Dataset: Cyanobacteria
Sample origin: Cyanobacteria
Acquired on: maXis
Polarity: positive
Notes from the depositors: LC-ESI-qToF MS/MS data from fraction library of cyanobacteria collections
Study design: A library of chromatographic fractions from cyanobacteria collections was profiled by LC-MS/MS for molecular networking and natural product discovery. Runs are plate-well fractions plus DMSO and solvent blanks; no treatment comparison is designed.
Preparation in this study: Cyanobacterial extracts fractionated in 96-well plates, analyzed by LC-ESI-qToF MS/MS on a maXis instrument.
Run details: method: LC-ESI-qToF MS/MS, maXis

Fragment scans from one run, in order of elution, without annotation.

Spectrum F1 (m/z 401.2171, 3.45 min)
Major (>33%)	401.216
Moderate (8-33%)	114.130,174.148
Minor (<8%)	107.965,109.062,131.088,132.090,144.990,168.055,168.086,173.066,173.095,176.128,194.097,204.142,226.874,232.078,243.125,253.043,257.175,259.135,272.126,285.192,289.145,309.688,320.153,336.145,336.813,344.188,354.151,357.112,382.032,384.210,391.253,398.192,399.241

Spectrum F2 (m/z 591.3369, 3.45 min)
Major (>33%)	591.335
Moderate (8-33%)	163.112,329.191,373.187,431.225,543.229,544.253
Minor (<8%)	142.034,145.100,183.105,201.119,217.036,228.162,242.142,254.920,259.062,285.166,306.102,306.196,310.168,313.158,316.156,330.108,330.169,387.190,432.231,435.664,439.236,460.856,495.158,527.101,527.284,548.694,577.354,588.993,589.353

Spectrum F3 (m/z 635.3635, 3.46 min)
Major (>33%)	635.358
Moderate (8-33%)	138.972,195.099,209.108,239.122,255.114,256.094,285.164,297.046,299.036,299.070,300.176,313.169,327.052,329.189,335.170,337.405,358.057,359.177,363.186,384.269,413.160,417.138,432.237,462.242,467.060,475.244,476.314,484.169,489.227,587.212,589.694,610.202,618.330,632.394,633.358

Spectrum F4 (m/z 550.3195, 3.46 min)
Major (>33%)	547.307,548.309,550.322
Moderate (8-33%)	115.958,157.046,239.095,245.049,288.107,307.146,329.155,373.179,386.241,387.195,390.981,404.262,405.283,431.221,456.670,472.228,473.222,517.984,527.494
Minor (<8%)	186.150,212.128,235.153,241.097,241.146,253.214,286.155,310.154,320.018,333.107,358.068,433.235,471.237,528.016

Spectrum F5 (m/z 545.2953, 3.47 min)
Major (>33%)	545.293
Moderate (8-33%)	331.099,471.219,472.222
Minor (<8%)	157.047,181.085,185.041,201.037,275.074,332.103,373.147,374.156,387.164,387.195,401.177,431.224,443.184,445.203,459.222,473.228,498.494,499.000,525.264,527.281,543.282

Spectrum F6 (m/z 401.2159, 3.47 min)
Major (>33%)	401.214
Moderate (8-33%)	110.981,114.128,115.073,174.123,174.151,176.128,243.156,255.156,272.130,301.111,372.161,386.186
Minor (<8%)	109.060,136.033,155.072,163.117,178.071,185.133,244.063,264.128,269.094,280.909,302.165,305.176,324.918,327.176,328.158,336.145,349.153,360.203,382.752,385.164,397.228,399.219,399.695

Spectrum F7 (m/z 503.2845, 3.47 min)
Major (>33%)	325.238,503.281
Moderate (8-33%)	149.130,240.090,242.145,251.197,257.173,258.182,259.155,272.125,326.241,329.153,343.162,343.250,387.200,486.340
Minor (<8%)	91.051,93.072,110.104,135.121,151.117,163.117,179.060,193.089,197.122,221.122,234.193,237.167,273.135,286.088,347.115,367.255,436.071,487.285,500.246,501.242

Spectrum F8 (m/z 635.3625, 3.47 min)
Major (>33%)	635.360
Moderate (8-33%)	103.041,104.108,140.072,155.101,180.085,182.018,184.071,224.107,225.013,229.125,242.139,245.137,257.111,258.092,259.155,266.099,271.063,275.115,278.142,282.137,285.115,329.198,359.176,361.183,373.188,393.148,397.220,417.207,461.229,475.245,521.278,572.309,587.709,600.697,632.352

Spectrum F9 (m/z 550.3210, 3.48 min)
Major (>33%)	547.307,548.311
Moderate (8-33%)	184.073,241.142,329.156,387.201,550.318
Minor (<8%)	104.111,128.064,133.062,139.007,177.095,200.110,285.165,330.159,333.106,343.227,345.174,356.127,368.103,369.039,381.037,388.189,389.202,404.258,423.098,431.222,472.231,473.223,474.227,507.492,514.262,526.507,531.300,535.331

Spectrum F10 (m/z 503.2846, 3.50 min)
Major (>33%)	325.235,503.282
Moderate (8-33%)	236.152,241.140,251.205,329.154,343.174,387.205
Minor (<8%)	121.100,123.991,127.041,141.130,149.098,155.104,179.075,179.140,201.108,237.083,257.180,271.189,303.083,326.239,327.243,343.250,344.171,346.220,361.192,383.212,388.205,402.267,416.139,460.948,470.345,471.353,487.294,487.692

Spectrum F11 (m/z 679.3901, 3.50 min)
Major (>33%)	679.383
Moderate (8-33%)	184.078,190.083,194.105,234.114,282.115,286.164,478.697,505.893
Minor (<8%)	140.053,166.061,213.032,220.085,227.120,239.061,285.166,293.213,303.173,304.175,305.145,329.184,334.112,356.188,374.174,387.232,388.231,428.173,441.190,495.392,531.272,576.220,581.357,594.682,612.712,646.301,676.317

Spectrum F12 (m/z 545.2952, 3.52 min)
Major (>33%)	331.099,471.219,545.292
Moderate (8-33%)	185.042,201.034,227.122,241.145,242.136,285.167,299.179,329.160,332.107,373.147,373.181,387.195,431.224,443.193,445.191,472.222,507.983,543.299
Minor (<8%)	170.006,212.073,275.077,343.172,388.200,401.176,417.170,444.187,480.475,498.493,498.996,500.238,521.527,527.278,538.720

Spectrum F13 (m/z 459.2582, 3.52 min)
Major (>33%)	459.255
Moderate (8-33%)	137.091,140.051,152.051,153.058,156.949,164.130,166.030,168.045,169.054,190.028,194.066,215.137,224.073,229.083,235.065,243.059,255.117,255.152,256.105,258.148,268.155,273.145,281.129,282.115,285.136,292.093,317.193,327.164,343.169,370.175,380.223,401.212,406.155,456.976,457.200

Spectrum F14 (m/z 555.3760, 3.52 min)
Major (>33%)	184.133,196.134,212.128,538.349
Moderate (8-33%)	148.081,183.142,184.077,192.045,213.132,237.163,241.099,266.118,272.060,297.777,325.214,343.211,376.219,425.248,453.227,465.229,467.313,487.688,507.766,539.347,552.362
Minor (<8%)	181.138,184.981,196.034,196.095,263.078,300.203,394.266,442.127,509.184,529.997,537.312

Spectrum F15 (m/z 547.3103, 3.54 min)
Major (>33%)	545.292,547.308
Moderate (8-33%)	329.154,373.184,443.189,471.221
Minor (<8%)	185.054,201.037,241.144,301.163,315.136,331.101,387.191,415.153,416.155,431.222,444.187,471.713,526.990,527.284,529.271,545.782

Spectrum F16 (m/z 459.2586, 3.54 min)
Major (>33%)	459.257
Moderate (8-33%)	151.034,153.072,167.065,170.039,180.066,208.079,209.088,230.975,238.097,252.075,268.125,275.082,284.107,338.170,343.170,360.248,375.085,397.224,404.196,417.180,425.217,456.206,457.208
Minor (<8%)	157.101,168.045,168.098,171.048,181.053,242.046,298.174,305.197,317.140,383.115,388.109,424.996

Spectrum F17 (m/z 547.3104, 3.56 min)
Major (>33%)	547.309
Moderate (8-33%)	241.146,329.155,373.181,443.191,545.290
Minor (<8%)	157.048,173.097,183.095,185.041,197.117,203.048,255.158,259.151,271.119,277.139,291.159,299.183,300.211,315.146,327.167,330.154,333.102,370.168,374.150,374.181,387.201,415.156,429.241,444.192,471.221,526.978,527.283,527.483,528.491,534.502

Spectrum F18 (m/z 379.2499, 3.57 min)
Major (>33%)	376.227,377.232,379.247
Moderate (8-33%)	103.057,107.061,118.069,119.090,131.085,137.039,140.058,145.100,152.051,169.060,170.103,173.137,177.074,182.077,183.083,186.134,208.039,227.096,232.084,247.152,264.148,278.155,295.190,297.170,301.135,328.211,359.225,360.189,360.231,361.238,362.196,362.252,363.208

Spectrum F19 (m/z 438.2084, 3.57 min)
Major (>33%)	438.212
Moderate (8-33%)	97.011,141.058,156.047,166.030,166.068,168.051,169.051,176.143,178.068,180.082,250.131,296.128,420.190,424.226
Minor (<8%)	91.053,140.053,145.097,153.058,185.092,194.102,208.081,220.079,222.091,232.078,258.098,277.123,308.142,324.143,342.143,372.191,374.226,388.202,390.209,392.220,436.251

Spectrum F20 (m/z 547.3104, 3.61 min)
Major (>33%)	547.309
Moderate (8-33%)	241.142,329.155,373.184,545.293
Minor (<8%)	111.081,183.097,184.032,193.111,197.113,215.123,223.108,255.155,259.155,271.113,299.181,300.185,315.143,331.099,332.116,345.118,360.245,374.186,375.197,387.199,388.206,415.160,416.155,431.226,432.222,440.212,443.193,444.180,471.220,473.144,524.814

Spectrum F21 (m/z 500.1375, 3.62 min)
Major (>33%)	255.156,329.156
Moderate (8-33%)	95.023,98.018,135.076,136.931,140.053,146.119,175.130,187.957,201.136,208.076,271.120,272.083,282.152,282.901,285.138,293.081,305.173,318.133,326.203,329.728,336.923,348.258,364.686,387.195,395.187,419.077,429.303,430.086,436.121,448.431,482.171,483.163,483.307,486.217

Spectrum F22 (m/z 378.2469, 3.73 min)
Major (>33%)	376.231,378.246
Moderate (8-33%)	358.224
Minor (<8%)	91.052,99.042,111.033,117.069,133.108,134.100,140.054,142.043,145.103,153.076,165.067,171.112,185.141,191.078,198.133,206.106,210.105,241.010,246.069,260.147,263.140,269.135,292.178,311.165,326.191,340.237,341.145,344.200,346.222,350.915,359.225,360.223,368.198

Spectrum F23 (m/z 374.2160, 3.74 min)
Major (>33%)	358.224,374.214
Moderate (8-33%)	93.070,100.114,103.938,105.071,107.084,141.072,145.102,149.093,150.953,152.053,153.062,163.053,165.063,206.094,211.058,227.139,230.069,233.134,234.159,245.138,260.139,262.114,264.928,274.162,302.072,319.655,326.160,327.154,329.024,341.119,342.187,344.199,357.157,371.193

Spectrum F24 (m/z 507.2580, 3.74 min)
Major (>33%)	507.259
Moderate (8-33%)	157.083,204.000,205.090,210.048,223.127,275.109,278.154,420.054,441.148,442.187,505.173
Minor (<8%)	119.085,131.095,145.043,149.134,166.069,183.035,201.119,224.098,229.065,257.183,269.137,293.070,310.126,332.851,365.024,424.176,428.132,443.166,446.118,458.041,488.312,491.188,492.173,505.264

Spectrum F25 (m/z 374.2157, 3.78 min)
Major (>33%)	374.216
Moderate (8-33%)	105.071,111.079,125.041,135.083,135.924,140.055,145.100,147.025,159.117,161.095,162.130,165.080,168.049,175.112,178.068,180.082,182.117,183.115,198.048,213.090,227.144,233.110,244.181,247.069,247.113,276.192,294.199,294.898,299.204,329.952,345.212,348.094,358.232,358.282,359.216

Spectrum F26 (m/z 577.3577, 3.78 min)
Major (>33%)	577.356
Moderate (8-33%)	139.036,168.142,184.072,234.106,252.118
Minor (<8%)	164.077,189.140,209.163,212.127,217.145,223.101,236.140,247.157,253.128,253.149,273.145,292.151,297.160,308.163,316.120,317.179,328.176,335.208,347.191,362.246,408.179,478.284,511.293,530.121,540.010,540.788,543.331,565.954,574.043,575.238

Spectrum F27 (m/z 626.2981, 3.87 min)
Major (>33%)	626.301
Moderate (8-33%)	161.117,246.966,248.121,263.198,274.076,286.141,288.918,297.149,303.048,303.249,312.015,321.133,331.089,336.101,355.159,376.254,379.221,403.142,412.176,460.143,473.555,486.238,487.837,498.147,527.229,527.759,554.244,557.272,583.259,609.342,611.742,623.216,623.398,623.464,623.703

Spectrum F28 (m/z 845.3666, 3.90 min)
Major (>33%)	373.090,436.137,454.146,456.147
Moderate (8-33%)	201.035,218.991,219.993,289.062,307.071,313.084,321.089,323.088,339.107,341.065,355.077,356.084,357.076,375.089,376.094,437.138,438.134,455.149,457.147
Minor (<8%)	193.017,205.010,221.990,227.144,291.065,309.084,322.095,323.053,324.090,325.050,339.062,374.089,808.001

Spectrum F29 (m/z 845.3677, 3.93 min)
Major (>33%)	373.089,436.135,454.147,456.145
Moderate (8-33%)	309.086,321.092,323.050,323.089,339.105,355.077,357.076,374.090,375.084,437.138,438.134,455.152,457.149
Minor (<8%)	167.088,174.107,213.017,218.991,220.996,231.043,255.067,257.059,259.165,287.050,289.064,325.052,337.068,341.103,356.079,358.081,377.093,458.149,807.995

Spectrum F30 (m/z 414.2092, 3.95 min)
Major (>33%)	414.206
Moderate (8-33%)	333.146,396.197
Minor (<8%)	101.002,120.053,133.101,155.925,169.060,175.048,187.077,188.075,219.076,220.050,220.117,221.137,246.091,256.091,258.100,266.027,284.875,291.077,292.120,316.187,328.053,350.889,352.867,362.208,374.215,375.196,379.178,382.184,397.196,398.192,411.208,411.273,412.185
